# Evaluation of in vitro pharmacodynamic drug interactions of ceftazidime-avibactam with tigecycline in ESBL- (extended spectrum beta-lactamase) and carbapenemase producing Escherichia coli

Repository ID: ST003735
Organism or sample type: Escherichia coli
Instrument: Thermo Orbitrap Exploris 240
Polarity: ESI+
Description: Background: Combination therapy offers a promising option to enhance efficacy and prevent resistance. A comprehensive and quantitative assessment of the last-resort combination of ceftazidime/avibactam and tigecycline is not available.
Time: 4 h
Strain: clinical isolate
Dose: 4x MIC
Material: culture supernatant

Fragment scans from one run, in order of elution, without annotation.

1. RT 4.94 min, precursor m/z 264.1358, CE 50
major, 15-100% | 70.065,71.068

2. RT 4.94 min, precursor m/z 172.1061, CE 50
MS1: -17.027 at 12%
major, 15-100% | 109.075,126.101
minor, 0-15% | 61.011,99.090

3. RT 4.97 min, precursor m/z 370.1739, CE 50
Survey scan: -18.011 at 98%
major, 15-100% | 50.390,55.135,60.041,70.065,76.499,212.793,228.374,228.421

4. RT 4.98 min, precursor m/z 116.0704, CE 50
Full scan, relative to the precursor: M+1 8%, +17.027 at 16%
major, 15-100% | 70.065,116.071

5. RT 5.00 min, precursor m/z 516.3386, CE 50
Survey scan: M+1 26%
major, 15-100% | 70.065,91.433,228.418
minor, 0-15% | 59.350,76.676,143.403,151.308,157.727,248.057

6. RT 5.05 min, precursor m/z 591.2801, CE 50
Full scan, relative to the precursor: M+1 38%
major, 15-100% | 228.417
minor, 0-15% | 64.819,108.749,535.674

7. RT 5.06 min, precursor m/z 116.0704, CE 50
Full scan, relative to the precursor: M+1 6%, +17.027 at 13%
major, 15-100% | 70.065,116.070

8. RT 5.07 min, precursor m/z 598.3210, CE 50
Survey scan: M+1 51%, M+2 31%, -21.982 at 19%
major, 15-100% | 70.065,228.371,228.417,228.466,228.516
minor, 0-15% | 94.397,115.600,156.679,320.588,469.930

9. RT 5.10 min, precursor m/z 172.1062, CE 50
major, 15-100% | 61.011,109.075,126.101
minor, 0-15% | 155.118

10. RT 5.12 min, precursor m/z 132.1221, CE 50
major, 15-100% | 86.096
minor, 0-15% | 41.039,43.054,44.049

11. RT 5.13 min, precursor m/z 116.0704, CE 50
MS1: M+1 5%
major, 15-100% | 70.065,116.070

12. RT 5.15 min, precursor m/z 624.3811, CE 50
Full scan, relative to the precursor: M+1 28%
major, 15-100% | 70.065,85.942,165.872,398.758

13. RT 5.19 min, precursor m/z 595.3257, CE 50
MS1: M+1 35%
major, 15-100% | 123.335,149.033,202.611,228.404,228.435,455.508

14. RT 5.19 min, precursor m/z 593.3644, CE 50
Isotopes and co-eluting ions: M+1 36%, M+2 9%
major, 15-100% | 91.054,122.801,139.252,193.263,228.376,228.425,315.368

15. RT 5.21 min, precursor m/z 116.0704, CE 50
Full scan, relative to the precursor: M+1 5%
major, 15-100% | 70.065,116.070

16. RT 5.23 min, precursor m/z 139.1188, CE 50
major, 15-100% | 74.086,92.110
minor, 0-15% | 44.049,47.053

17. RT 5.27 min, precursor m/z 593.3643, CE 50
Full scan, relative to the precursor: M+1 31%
major, 15-100% | 84.080,91.054,259.145,259.963,276.169

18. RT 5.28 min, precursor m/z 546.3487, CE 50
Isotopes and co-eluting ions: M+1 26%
major, 15-100% | 66.907,68.900,314.973,448.217

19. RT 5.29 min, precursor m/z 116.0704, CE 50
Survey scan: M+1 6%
major, 15-100% | 70.065,116.070

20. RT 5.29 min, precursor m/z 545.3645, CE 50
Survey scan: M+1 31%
major, 15-100% | 66.003,85.991,141.674,228.407,451.508

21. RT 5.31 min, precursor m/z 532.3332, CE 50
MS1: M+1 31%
major, 15-100% | 70.065,91.075,184.076,480.221,518.594

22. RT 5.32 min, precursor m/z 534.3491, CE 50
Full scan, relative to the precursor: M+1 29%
major, 15-100% | 228.394,228.427
minor, 0-15% | 58.814,63.412,72.080,179.629,213.343,284.474,286.715,498.154

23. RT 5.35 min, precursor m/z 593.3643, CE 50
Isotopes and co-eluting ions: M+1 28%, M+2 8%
major, 15-100% | 91.055,94.654,100.782,105.012,228.401,228.433
minor, 0-15% | 66.243

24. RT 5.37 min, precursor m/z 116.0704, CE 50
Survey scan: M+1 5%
major, 15-100% | 70.065,116.070

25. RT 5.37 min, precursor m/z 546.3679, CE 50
major, 15-100% | 70.065,72.081,86.097,116.070,211.806,223.971,228.171,229.176,290.267

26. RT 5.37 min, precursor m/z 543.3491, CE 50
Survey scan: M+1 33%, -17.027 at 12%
major, 15-100% | 70.065,228.417
minor, 0-15% | 62.579,70.178,94.670,209.128,226.157

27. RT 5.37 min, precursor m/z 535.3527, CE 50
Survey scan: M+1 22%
major, 15-100% | 204.255,228.401,228.433,278.958,463.927

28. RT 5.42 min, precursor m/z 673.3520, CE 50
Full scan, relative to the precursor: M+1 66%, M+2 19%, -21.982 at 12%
major, 15-100% | 228.370,228.417,228.466
minor, 0-15% | 77.262,114.589,228.602,254.151,503.766

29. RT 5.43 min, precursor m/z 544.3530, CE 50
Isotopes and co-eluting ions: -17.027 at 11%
major, 15-100% | 70.065,72.878,299.897,324.321

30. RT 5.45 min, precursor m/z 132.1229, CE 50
major, 15-100% | 69.070,86.096
minor, 0-15% | 44.049

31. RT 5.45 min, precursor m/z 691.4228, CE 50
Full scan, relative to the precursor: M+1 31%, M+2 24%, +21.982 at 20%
major, 15-100% | 86.096,288.931,339.984,374.122

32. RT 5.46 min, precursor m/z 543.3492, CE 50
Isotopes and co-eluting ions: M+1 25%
major, 15-100% | 70.065,86.096,125.071,209.129,226.155,241.907,255.818

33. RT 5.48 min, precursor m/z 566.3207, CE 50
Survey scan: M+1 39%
major, 15-100% | 99.174,228.418,338.617

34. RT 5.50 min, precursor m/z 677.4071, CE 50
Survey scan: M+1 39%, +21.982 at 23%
major, 15-100% | 72.081,86.097,159.113,201.123

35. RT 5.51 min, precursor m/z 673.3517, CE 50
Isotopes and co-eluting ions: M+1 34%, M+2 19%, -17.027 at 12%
major, 15-100% | 228.417
minor, 0-15% | 117.525,136.231,361.481

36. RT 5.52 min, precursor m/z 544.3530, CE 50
major, 15-100% | 70.065,140.411,173.393,228.407,228.439,438.268

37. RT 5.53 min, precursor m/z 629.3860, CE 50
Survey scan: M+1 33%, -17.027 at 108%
major, 15-100% | 70.065,75.062,139.138,516.317

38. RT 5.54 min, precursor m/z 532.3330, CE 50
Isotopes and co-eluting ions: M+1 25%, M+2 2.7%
major, 15-100% | 70.065,116.071,194.882,385.269

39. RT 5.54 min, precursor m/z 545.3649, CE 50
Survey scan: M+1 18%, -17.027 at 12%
major, 15-100% | 70.065,95.054,116.070,129.897

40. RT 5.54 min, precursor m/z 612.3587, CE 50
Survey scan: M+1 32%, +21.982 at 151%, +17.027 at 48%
major, 15-100% | 70.065,82.082,86.096,91.966,134.001,150.005,159.114,180.185,548.137

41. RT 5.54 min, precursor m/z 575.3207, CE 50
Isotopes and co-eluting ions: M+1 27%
major, 15-100% | 60.852,67.029,70.065,103.507,112.831,189.756,193.393,228.387,228.395,228.439

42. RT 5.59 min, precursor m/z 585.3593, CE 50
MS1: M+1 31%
major, 15-100% | 62.882,63.787,70.065,76.444,105.168,140.519,228.402,228.433,269.298,456.273

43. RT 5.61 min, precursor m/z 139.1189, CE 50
major, 15-100% | 92.110
minor, 0-15% | 47.053,70.065,74.086

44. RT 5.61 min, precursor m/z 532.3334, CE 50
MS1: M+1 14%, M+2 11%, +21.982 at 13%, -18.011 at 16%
major, 15-100% | 70.065,93.262,228.404,228.436
minor, 0-15% | 65.982,72.720

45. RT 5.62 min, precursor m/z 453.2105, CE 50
major, 15-100% | 228.267,307.253,439.888,453.208

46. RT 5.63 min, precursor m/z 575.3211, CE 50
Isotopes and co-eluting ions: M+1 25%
major, 15-100% | 228.411
minor, 0-15% | 226.155

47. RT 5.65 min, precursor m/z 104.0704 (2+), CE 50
major, 15-100% | 56.049,61.011
minor, 0-15% | 58.065,60.081,86.060,87.044,88.580,104.071,137.142,162.990

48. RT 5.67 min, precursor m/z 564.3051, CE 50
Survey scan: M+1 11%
major, 15-100% | 228.411
minor, 0-15% | 61.219,75.316,87.786,90.410,240.345

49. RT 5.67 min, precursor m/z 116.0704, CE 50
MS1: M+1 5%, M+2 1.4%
major, 15-100% | 70.065,116.070

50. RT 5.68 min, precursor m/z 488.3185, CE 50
major, 15-100% | 70.065,93.075,95.001,112.125,118.086,291.031

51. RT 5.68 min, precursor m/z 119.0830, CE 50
major, 15-100% | 58.065,59.068,59.073,60.076
minor, 0-15% | 103.054

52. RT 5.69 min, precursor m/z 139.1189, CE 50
major, 15-100% | 47.053,92.110
minor, 0-15% | 42.112,45.765,51.099,60.258,62.394

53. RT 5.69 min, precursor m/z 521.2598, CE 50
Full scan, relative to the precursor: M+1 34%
major, 15-100% | 84.691,89.603,90.333,228.420

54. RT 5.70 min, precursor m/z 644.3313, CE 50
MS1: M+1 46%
major, 15-100% | 228.404,228.436
minor, 0-15% | 85.145,94.694,110.643,121.186,158.161

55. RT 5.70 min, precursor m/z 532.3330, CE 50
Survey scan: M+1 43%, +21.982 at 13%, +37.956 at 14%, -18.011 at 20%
major, 15-100% | 106.133,252.094,331.303,347.370

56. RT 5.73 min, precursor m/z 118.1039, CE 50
major, 15-100% | 58.065,59.073

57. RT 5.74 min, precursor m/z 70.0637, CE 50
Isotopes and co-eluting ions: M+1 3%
major, 15-100% | 70.065
minor, 0-15% | 43.054,68.049

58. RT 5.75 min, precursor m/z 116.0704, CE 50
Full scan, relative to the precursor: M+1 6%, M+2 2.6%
major, 15-100% | 70.065,116.070

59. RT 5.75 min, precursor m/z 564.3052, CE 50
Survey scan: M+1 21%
major, 15-100% | 70.065,228.411
minor, 0-15% | 65.064,406.201

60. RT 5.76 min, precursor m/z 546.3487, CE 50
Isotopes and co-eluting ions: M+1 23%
major, 15-100% | 70.065,228.425
minor, 0-15% | 58.253,136.726,215.600,228.394,381.281

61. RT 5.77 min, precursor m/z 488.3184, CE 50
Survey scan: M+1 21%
major, 15-100% | 70.065,197.174,218.065,275.273

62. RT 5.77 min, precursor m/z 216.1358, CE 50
major, 15-100% | 70.065,71.068
minor, 0-15% | 72.081

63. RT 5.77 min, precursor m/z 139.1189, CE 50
major, 15-100% | 74.087,92.110
minor, 0-15% | 104.021

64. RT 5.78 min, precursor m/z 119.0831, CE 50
major, 15-100% | 58.065,59.068,59.073,60.076
minor, 0-15% | 103.054

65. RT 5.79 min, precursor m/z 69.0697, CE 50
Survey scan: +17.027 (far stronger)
major, 15-100% | 41.038,69.070

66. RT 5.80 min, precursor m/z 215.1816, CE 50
major, 15-100% | 70.065

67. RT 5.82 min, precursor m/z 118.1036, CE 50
major, 15-100% | 58.065,59.073

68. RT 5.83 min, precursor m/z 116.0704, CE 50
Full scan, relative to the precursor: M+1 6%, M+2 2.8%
major, 15-100% | 70.065,116.070

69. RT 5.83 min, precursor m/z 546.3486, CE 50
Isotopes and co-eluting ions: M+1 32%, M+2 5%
major, 15-100% | 63.030,70.065,221.856,261.294

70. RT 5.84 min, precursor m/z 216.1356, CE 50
major, 15-100% | 70.065,71.068

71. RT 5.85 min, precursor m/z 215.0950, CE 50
major, 15-100% | 70.065

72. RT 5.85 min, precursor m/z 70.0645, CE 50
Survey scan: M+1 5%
major, 15-100% | 70.065
minor, 0-15% | 41.038,43.054,68.049

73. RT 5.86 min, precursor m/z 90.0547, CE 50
major, 15-100% | 44.049

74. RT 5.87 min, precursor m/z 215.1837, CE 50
major, 15-100% | 70.065

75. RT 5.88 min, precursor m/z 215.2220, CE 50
major, 15-100% | 70.065

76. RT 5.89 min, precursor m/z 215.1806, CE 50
major, 15-100% | 70.065

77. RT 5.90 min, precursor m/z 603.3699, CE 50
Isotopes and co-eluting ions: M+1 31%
major, 15-100% | 70.065,86.096,573.429
minor, 0-15% | 211.146

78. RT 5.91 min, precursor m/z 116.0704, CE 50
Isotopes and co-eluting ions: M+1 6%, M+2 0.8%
major, 15-100% | 70.065,116.070

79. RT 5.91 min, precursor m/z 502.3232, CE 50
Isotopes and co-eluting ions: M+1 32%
major, 15-100% | 71.145,88.351,94.761,97.560,149.833,228.418,322.903

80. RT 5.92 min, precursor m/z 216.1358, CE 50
major, 15-100% | 70.065,71.068

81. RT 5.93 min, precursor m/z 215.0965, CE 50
major, 15-100% | 70.065

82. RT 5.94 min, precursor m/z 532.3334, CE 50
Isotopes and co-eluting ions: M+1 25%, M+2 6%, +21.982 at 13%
major, 15-100% | 70.065,103.872,233.764,295.806

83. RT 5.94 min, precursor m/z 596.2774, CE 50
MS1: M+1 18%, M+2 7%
major, 15-100% | 70.065,308.194,467.285
minor, 0-15% | 268.336

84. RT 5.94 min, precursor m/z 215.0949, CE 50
major, 15-100% | 70.065

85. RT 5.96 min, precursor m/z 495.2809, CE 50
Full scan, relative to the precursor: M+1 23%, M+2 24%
major, 15-100% | 228.423
minor, 0-15% | 52.597,61.166,70.065,111.249,119.306,159.455,364.825

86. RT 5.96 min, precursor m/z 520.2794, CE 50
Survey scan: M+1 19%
major, 15-100% | 70.065,173.002,184.878,202.909

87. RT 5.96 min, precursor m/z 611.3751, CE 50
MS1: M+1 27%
major, 15-100% | 70.065,165.210,308.336,364.895

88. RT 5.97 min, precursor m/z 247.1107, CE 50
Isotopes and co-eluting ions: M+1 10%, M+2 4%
major, 15-100% | 70.065

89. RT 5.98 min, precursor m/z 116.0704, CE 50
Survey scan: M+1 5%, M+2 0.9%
major, 15-100% | 70.065,116.070

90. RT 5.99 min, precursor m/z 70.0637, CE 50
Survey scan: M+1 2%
major, 15-100% | 70.065
minor, 0-15% | 43.054,68.049

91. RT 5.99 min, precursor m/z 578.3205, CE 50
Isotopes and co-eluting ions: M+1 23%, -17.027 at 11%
major, 15-100% | 69.929,70.065,114.487,162.776,195.683,228.397,228.442,228.448
